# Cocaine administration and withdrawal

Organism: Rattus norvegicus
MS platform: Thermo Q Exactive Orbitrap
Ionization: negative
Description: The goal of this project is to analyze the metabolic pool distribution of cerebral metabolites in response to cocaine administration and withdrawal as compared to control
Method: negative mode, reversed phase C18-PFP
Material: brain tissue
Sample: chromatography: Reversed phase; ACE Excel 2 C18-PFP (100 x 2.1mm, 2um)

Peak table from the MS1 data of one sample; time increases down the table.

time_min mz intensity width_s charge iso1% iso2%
5.68 930.9 1.2e4 3 - - -
5.68 908.7 9.1e3 4 - - -
5.68 343.2 7.3e3 8 - - -
5.68 407.3 6.9e3 5 - - -
5.68 675.8 6.8e3 6 - - -
5.68 357.4 6.5e3 6 - - -
5.68 382.1 5.9e3 3 - - -
5.69 807.6 2.3e4 6 - - -
5.69 932.2 2.1e4 4 - - -
5.69 939.7 1.4e4 3 - - -
5.69 967.8 9.3e3 7 1 68 -
5.69 327.3 8.7e3 3 - - -
5.69 201.1 6.0e3 5 - - -
5.70 902.1 3.2e4 6 - - -
5.70 664.9 1.9e4 9 - - -
5.70 899.1 1.8e4 7 - - -
5.70 773.1 1.2e4 6 - - -
5.70 916.6 1.1e4 8 - - -
5.70 828.7 1.0e4 8 - - -
5.70 595.4 8.7e3 8 - - -
5.70 995.6 8.5e3 4 - - -
5.70 973.9 8.4e3 3 - - -
5.70 981.5 8.3e3 7 - - -
5.70 743.6 8.2e3 4 - - -
5.70 984.6 8.1e3 2 - - -
5.70 922.7 7.9e3 6 - - -
5.70 369.5 6.9e3 4 - - -
5.70 992.6 6.7e3 2 - - -
5.70 803.6 5.7e3 4 - - -
5.70 700.5 5.7e3 3 - - -
5.70 580.1 2.1e4 2 - - -
5.70 818.6 1.9e4 5 - - -
5.70 593.9 1.8e4 2 - - -
5.70 595.0 1.3e4 3 - - -
5.70 924.5 1.1e4 10 - - -
5.70 949.8 8.3e3 2 - - -
5.70 745.7 8.2e3 5 - - -
5.70 805.7 6.0e3 3 - - -
5.70 565.2 6.0e3 2 - - -
5.70 843.7 5.7e3 7 - - -
5.70 991.5 5.5e3 5 - - -
5.71 980.1 2.2e4 5 - - -
5.71 806.9 2.0e4 6 - - -
5.71 933.0 1.3e4 7 - - -
5.71 941.9 1.2e4 5 - - -
5.71 823.2 7.9e3 4 - - -
5.71 706.5 7.7e3 6 - - -
5.71 709.4 7.5e3 2 - - -
5.71 967.1 6.1e3 5 - - -
5.72 881.5 3.7e4 6 1 75 -
5.72 672.7 1.3e4 9 - - -
5.72 772.1 1.2e4 3 - - -
5.72 919.9 1.1e4 4 - - -
5.72 591.7 1.1e4 2 - - -
5.72 943.2 9.2e3 7 - - -
5.72 592.7 9.0e3 6 - - -
5.72 946.4 8.9e3 5 - - -
5.72 817.5 8.6e3 3 - - -
5.72 245.2 7.7e3 3 - - -
5.72 794.0 7.6e3 4 - - -
5.72 358.2 7.2e3 3 - - -
5.72 740.7 7.1e3 10 - - -
5.72 549.3 7.0e3 2 - - -
5.72 749.7 6.6e3 4 - - -
5.72 821.4 6.0e3 3 - - -
5.73 801.9 2.3e4 4 1 52 -
5.73 853.7 1.4e4 8 - - -
5.73 964.8 1.4e4 6 - - -
5.73 986.5 9.0e3 9 1 100 -
5.73 665.4 8.9e3 5 - - -
5.73 825.0 7.8e3 2 - - -
5.73 775.1 6.2e3 3 - - -
5.73 335.4 1.9e4 2 - - -
5.73 666.8 1.3e4 4 - - -
5.73 983.3 1.2e4 2 - - -
5.73 665.8 1.2e4 4 - - -
5.73 734.8 1.1e4 2 - - -
5.73 991.9 9.1e3 3 - - -
5.73 856.1 8.1e3 5 - - -
5.73 925.5 7.7e3 3 - - -
5.73 936.3 7.4e3 3 - - -
5.73 521.5 7.3e3 5 - - -
5.73 545.4 7.2e3 3 - - -
5.73 986.0 6.4e3 4 - - -
5.73 441.4 5.8e3 5 - - -
5.74 979.2 3.0e4 3 - - -
5.74 584.0 2.9e4 2 1 27 -
5.74 379.8 2.2e4 3 - - -
5.74 682.6 9.3e3 2 1 37 -
5.74 642.3 7.9e3 2 - - -
5.74 853.0 7.2e3 3 - - -
5.74 419.1 5.8e3 3 - - -
5.74 544.8 5.5e3 2 - - -
5.74 540.6 5.4e3 2 - - -
5.74 609.5 5.4e3 7 - - -
5.75 251.3 1.4e4 2 - - -
5.75 959.7 1.3e4 6 - - -
5.75 588.4 1.1e4 3 - - -
5.75 575.9 1.0e4 2 1 43 -
5.75 500.2 9.7e3 4 - - -
5.75 732.7 9.1e3 4 - - -
5.75 502.4 7.4e3 2 - - -
5.75 537.5 7.1e3 6 - - -
5.75 710.5 1.6e4 6 - - -
5.75 854.5 9.9e3 9 - - -
5.75 987.0 9.6e3 3 - - -
5.75 626.0 8.6e3 4 - - -
5.75 681.5 6.7e3 8 - - -
5.75 777.3 6.6e3 3 1 78 -
5.75 385.5 6.1e3 4 - - -
5.76 899.4 2.2e4 4 1 85 -
5.76 807.2 2.1e4 5 - - -
5.76 693.5 1.4e4 4 - - -
5.76 735.4 1.1e4 3 - - -
5.76 965.5 1.0e4 7 - - -
5.76 829.9 1.0e4 4 - - -
5.76 416.3 8.6e3 3 - - -
5.76 733.6 8.3e3 6 - - -
5.76 411.7 7.8e3 3 - - -
5.76 970.0 6.8e3 3 1 97 -
5.76 713.5 6.4e3 4 - - -
5.76 425.3 6.0e3 2 - - -
5.76 921.2 6.0e3 10 - - -
5.76 400.3 5.5e3 3 - - -
5.77 496.4 2.2e4 3 1 28 -
5.77 943.5 1.6e4 8 - - -
5.77 397.7 1.4e4 4 1 39 -
5.77 711.4 1.4e4 3 - - -
5.77 933.5 1.3e4 2 - - -
5.77 817.8 1.2e4 3 - - -
5.77 657.6 1.1e4 9 - - -
5.77 917.3 1.0e4 6 - - -
5.77 380.5 9.6e3 3 - - -
5.77 636.7 7.5e3 2 - - -
5.77 998.3 7.3e3 4 - - -
5.77 466.4 6.8e3 10 - - -
5.77 565.0 5.5e3 3 - - -
5.78 915.4 1.8e4 8 - - -
5.78 501.4 1.7e4 4 - - -
5.78 731.0 1.6e4 3 - - -
5.78 379.3 1.6e4 3 - - -
5.78 883.9 1.4e4 5 - - -
5.78 871.3 1.4e4 5 - - -
5.78 828.4 1.2e4 4 - - -
5.78 652.4 1.2e4 3 - - -
5.78 674.0 1.0e4 3 1 57 -
5.78 960.5 1.0e4 9 - - -
5.78 914.6 9.6e3 3 - - -
5.78 929.3 8.0e3 8 - - -
5.78 968.2 6.5e3 8 1 98 -
5.78 427.5 5.9e3 4 - - -
5.78 938.7 5.6e3 3 - - -
5.78 911.3 5.4e3 3 - - -
5.78 173.0 1.8e4 5 - - -
5.78 935.1 1.5e4 3 1 64 -
5.78 685.6 1.5e4 6 - - -
5.78 971.6 1.3e4 2 - - -
5.78 851.0 1.1e4 7 - - -
5.78 927.3 1.1e4 8 - - -
5.78 942.8 9.3e3 3 - - -
5.78 507.6 8.1e3 6 - - -
5.78 962.1 7.7e3 23 - - -
5.78 798.3 7.4e3 4 - - -
5.78 995.2 7.0e3 6 - - -
5.78 499.4 5.4e3 3 - - -
5.79 535.6 3.2e4 3 1 32 -
5.79 419.6 1.7e4 3 - - -
5.79 408.1 1.7e4 1 - - -
5.79 323.4 1.6e4 4 - - -
5.79 812.7 1.6e4 14 1 68 -
5.79 492.5 1.4e4 1 - - -
5.79 374.5 1.3e4 4 - - -
5.79 870.4 1.3e4 5 - - -
5.79 405.4 1.3e4 2 - - -
5.79 940.3 1.3e4 5 1 90 -
5.79 239.3 1.3e4 5 - - -
5.79 806.5 1.1e4 3 - - -
5.79 939.5 9.6e3 3 - - -
5.79 907.3 8.5e3 6 1 81 -
5.79 934.4 7.5e3 4 - - -
5.79 707.5 6.7e3 13 - - -
5.79 708.6 6.6e3 3 - - -
5.79 491.4 6.5e3 6 - - -
5.79 109.0 6.0e3 6 - - -
5.79 270.6 5.9e3 6 - - -
5.79 421.4 5.7e3 2 - - -
5.79 771.1 5.5e3 5 - - -
5.80 897.1 3.4e4 11 - - -
5.80 418.4 3.0e4 4 - - -
5.80 879.4 2.0e4 4 - - -
5.80 433.4 1.1e4 4 - - -
5.80 228.9 9.4e3 5 - - -
5.80 161.1 7.9e3 10 - - -
5.80 669.6 7.6e3 4 - - -
5.80 982.8 7.5e3 8 - - -
5.80 967.6 6.7e3 4 - - -
5.80 670.7 6.4e3 5 - - -
5.80 963.9 6.0e3 3 - - -
5.80 912.3 1.6e4 5 - - -
5.80 945.9 1.3e4 3 - - -
5.80 926.0 1.2e4 5 - - -
5.80 971.2 1.1e4 4 - - -
5.80 652.8 9.2e3 1 - - -
5.80 775.7 8.4e3 6 - - -
5.80 651.5 7.7e3 3 - - -
5.80 249.2 7.3e3 13 - - -
5.80 615.0 7.3e3 2 - - -
5.80 976.3 6.1e3 3 - - -
5.81 894.5 3.8e4 5 - - -
5.81 886.3 2.9e4 2 - - -
5.81 819.5 2.8e4 4 - - -
5.81 980.5 2.0e4 6 - - -
5.81 972.3 1.6e4 2 - - -
5.81 853.5 1.4e4 4 - - -
5.81 955.7 1.1e4 3 - - -
5.81 734.6 8.2e3 5 - - -
5.81 924.1 8.1e3 3 - - -
5.81 826.1 8.1e3 9 - - -
5.81 493.5 7.3e3 14 - - -
5.81 984.4 7.0e3 3 - - -
5.82 459.4 3.3e4 3 1 41 13
5.82 904.2 1.5e4 4 - - -
5.82 977.5 1.3e4 7 - - -
5.82 623.2 9.8e3 4 1 64 -
5.82 846.1 8.9e3 6 - - -
5.82 605.9 8.1e3 3 - - -
5.82 600.7 8.0e3 6 - - -
5.82 839.4 7.1e3 4 - - -
5.82 792.6 5.4e3 14 - - -
5.82 316.2 2.4e4 6 - - -
5.82 885.4 2.1e4 3 - - -
5.82 824.8 1.1e4 4 - - -
5.82 994.5 1.0e4 8 - - -
5.82 985.9 9.5e3 4 - - -
5.82 961.2 9.4e3 15 - - -
5.82 799.2 7.6e3 2 - - -
5.82 976.8 7.0e3 7 - - -
5.82 996.8 6.2e3 5 - - -
5.82 763.5 6.2e3 4 - - -
5.83 978.5 3.3e4 4 - - -
5.83 730.3 2.1e4 2 - - -
5.83 910.1 1.7e4 13 1 69 -
5.83 227.2 1.6e4 6 - - -
5.83 951.8 1.1e4 6 - - -
5.83 954.6 9.9e3 5 - - -
5.83 919.9 9.9e3 6 - - -
5.83 993.5 9.8e3 3 - - -
5.83 169.1 8.9e3 15 - - -
5.83 908.6 8.6e3 2 - - -
5.83 866.5 8.1e3 6 - - -
5.83 380.5 6.8e3 4 - - -
5.83 638.3 6.4e3 6 - - -
5.84 291.3 3.7e4 2 1 18 28
5.84 382.9 3.2e4 3 - - -
5.84 393.7 2.9e4 1 - - -
5.84 820.5 1.5e4 4 1 76 -
5.84 397.2 1.4e4 4 - - -
5.84 933.7 1.3e4 4 - - -
5.84 379.3 1.1e4 2 - - -
5.84 927.0 1.1e4 4 - - -
5.84 327.0 1.0e4 3 - - -
5.84 441.3 9.3e3 3 - - -
5.84 966.2 8.6e3 7 - - -
5.84 992.8 8.0e3 4 - - -
5.84 250.5 7.1e3 7 - - -
5.84 300.3 6.7e3 3 - - -
5.84 984.8 6.7e3 3 - - -
5.84 231.1 5.8e3 3 - - -
5.85 898.1 3.0e4 13 - - -
5.85 273.2 1.6e4 2 - - -
5.85 443.4 1.6e4 3 - - -
5.85 391.6 1.3e4 4 - - -
5.85 782.5 1.2e4 5 1 72 -
5.85 968.8 1.2e4 4 - - -
5.85 932.7 9.7e3 3 - - -
5.85 477.5 9.5e3 3 - - -
5.85 844.4 8.9e3 5 - - -
5.85 751.5 8.8e3 6 1 56 -
5.85 372.9 8.7e3 3 - - -
5.85 919.0 8.6e3 3 - - -
5.85 983.4 6.6e3 5 - - -
5.85 988.5 6.1e3 3 - - -
5.85 524.5 5.6e3 7 - - -
5.85 111.1 5.5e3 3 - - -
5.85 960.0 1.9e4 8 - - -
5.85 945.5 1.3e4 4 1 78 -
5.85 770.5 9.3e3 6 - - -
5.85 950.5 9.0e3 3 - - -
5.85 867.5 7.9e3 3 - - -
5.85 771.8 7.8e3 3 - - -
5.85 995.8 7.7e3 7 - - -
5.85 437.4 7.7e3 5 - - -
5.85 824.5 6.2e3 4 - - -
5.86 341.3 1.5e4 3 - - -
5.86 199.1 1.5e4 24 - - -
5.86 942.3 1.4e4 6 - - -
5.86 228.7 8.9e3 3 - - -
5.86 706.6 8.7e3 8 - - -
5.86 982.0 8.7e3 9 - - -
5.86 800.7 8.6e3 6 - - -
5.86 947.3 7.7e3 5 1 87 -
5.86 736.6 7.7e3 8 - - -
5.86 806.4 5.9e3 4 - - -
5.87 973.9 1.3e4 11 - - -
5.87 936.5 8.9e3 4 - - -
5.87 797.8 7.9e3 3 - - -
5.87 715.6 6.0e3 4 - - -
5.87 591.7 1.6e4 6 - - -
5.87 892.3 1.6e4 9 - - -
5.87 634.7 1.3e4 8 - - -
5.87 917.7 1.2e4 3 - - -
5.87 507.9 8.2e3 4 - - -
5.87 746.6 8.0e3 2 - - -
5.87 352.3 7.6e3 3 - - -
5.87 734.0 7.4e3 2 - - -
5.87 467.4 6.7e3 3 - - -
5.87 617.7 6.7e3 5 - - -
5.87 585.5 6.1e3 3 - - -
5.88 886.3 3.2e4 3 - - -
5.88 885.4 1.6e4 3 - - -
5.88 868.3 1.3e4 6 1 75 -
5.88 924.0 1.2e4 5 - - -
5.88 667.5 1.1e4 8 - - -
5.88 919.4 9.5e3 5 - - -
5.88 930.2 9.4e3 3 - - -
5.88 703.7 9.4e3 5 - - -
5.88 609.5 7.7e3 4 - - -
5.88 340.3 7.3e3 3 - - -
5.88 181.0 6.4e3 9 - - -
5.89 747.6 3.5e4 7 1 42 -
5.89 958.7 2.9e4 7 - - -
5.89 518.5 2.4e4 10 - - -
5.89 981.1 1.9e4 3 - - -
5.89 622.9 1.8e4 6 1 57 -
5.89 914.2 1.6e4 11 - - -
5.89 691.5 1.5e4 6 - - -
5.89 952.6 1.4e4 5 - - -
5.89 905.9 8.4e3 6 - - -
5.89 520.5 7.4e3 7 - - -
5.89 576.6 6.5e3 8 - - -
5.89 223.1 6.5e3 9 - - -
5.89 951.4 6.3e3 4 - - -
5.89 643.5 6.0e3 8 - - -
5.90 959.1 3.5e4 3 - - -
5.90 668.7 1.2e4 3 1 43 -
5.90 931.5 1.2e4 5 - - -
5.90 619.9 1.1e4 3 - - -
5.90 914.7 1.1e4 3 - - -
5.90 968.1 9.8e3 3 - - -
5.90 992.3 9.0e3 11 - - -
5.90 636.8 8.8e3 7 - - -
5.90 880.5 8.4e3 15 - - -
5.90 387.0 7.3e3 3 - - -
5.90 926.1 6.6e3 3 - - -
5.90 700.7 6.4e3 7 - - -
5.90 678.5 5.9e3 3 - - -
5.90 354.5 5.7e3 4 - - -
5.90 640.8 5.5e3 8 - - -
5.90 326.4 3.6e4 3 - - -
5.90 910.7 1.7e4 3 - - -
5.90 672.7 1.6e4 11 - - -
5.90 938.4 1.4e4 3 - - -
5.90 400.0 1.4e4 4 - - -
5.90 856.9 1.3e4 3 - - -
5.90 635.7 1.2e4 9 - - -
5.90 893.4 1.1e4 2 - - -
5.90 610.5 8.3e3 5 - - -
5.90 923.2 7.4e3 11 - - -
5.90 521.7 6.2e3 4 - - -
5.90 479.5 6.0e3 3 - - -
5.90 641.7 5.4e3 2 - - -
5.91 957.0 3.7e4 14 - - -
5.91 789.6 2.7e4 14 1 72 -
5.91 356.4 2.6e4 4 - - -
5.91 631.7 2.4e4 7 - - -
5.91 673.7 2.0e4 12 - - -
5.91 664.8 1.9e4 5 1 45 -
5.91 674.8 1.7e4 5 - - -
5.91 633.7 1.7e4 10 - - -
5.91 871.6 1.4e4 4 - - -
5.91 637.7 1.1e4 5 - - -
5.91 398.5 9.8e3 6 - - -
5.91 966.7 9.5e3 7 - - -
5.91 670.6 9.4e3 3 - - -
5.91 644.6 9.3e3 8 - - -
5.91 940.4 8.3e3 4 - - -
5.91 553.4 7.3e3 3 - - -
5.91 407.2 6.1e3 7 - - -
5.92 891.9 2.9e4 2 - - -
5.92 582.1 2.8e4 2 - - -
5.92 595.7 2.1e4 2 - - -
5.92 369.6 2.0e4 2 - - -
5.92 828.6 1.4e4 6 - - -
5.92 791.6 1.3e4 11 - - -
5.92 812.7 1.3e4 5 - - -
5.92 466.4 1.1e4 3 - - -
5.92 358.1 9.8e3 4 - - -
5.92 800.5 8.9e3 4 - - -
5.92 763.6 7.1e3 4 - - -
5.92 705.0 6.8e3 2 - - -
